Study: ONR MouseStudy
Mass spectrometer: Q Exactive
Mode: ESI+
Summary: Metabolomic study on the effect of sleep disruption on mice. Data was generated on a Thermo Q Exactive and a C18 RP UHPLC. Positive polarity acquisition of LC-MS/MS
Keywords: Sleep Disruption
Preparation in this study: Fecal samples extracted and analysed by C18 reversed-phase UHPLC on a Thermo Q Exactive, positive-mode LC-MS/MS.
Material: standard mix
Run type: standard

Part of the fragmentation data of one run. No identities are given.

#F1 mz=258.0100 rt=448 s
190.020 24
155.965 4
148.009 4
147.014 17
107.061 2
105.012 4
105.004 11
104.008 79
90.977 10
87.977 100
80.948 4

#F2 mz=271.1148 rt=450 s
271.115 89
231.124 47
230.140 100
230.090 3
225.111 4
224.070 2
214.039 3
184.888 4
180.982 2
162.998 16
149.071 11
148.087 5
135.003 10
124.087 9
90.977 3
64.978 4

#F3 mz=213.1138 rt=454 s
213.113 100
197.110 2
196.135 1
195.132 5
190.987 1
179.100 1
172.087 1
146.046 1
145.043 10
131.027 1
130.061 1
129.048 4
112.076 1
88.076 1

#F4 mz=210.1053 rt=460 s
168.113 2
168.077 11
151.087 4
151.070 12
150.102 6
150.066 100
124.087 3
109.076 4
82.945 8
80.948 5
59.061 4

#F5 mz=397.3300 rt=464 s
397.325 46
380.318 36
379.363 4
379.314 100
337.177 3
333.792 3
321.326 3
317.835 3
248.901 4
220.907 5
80.948 11
74.046 2
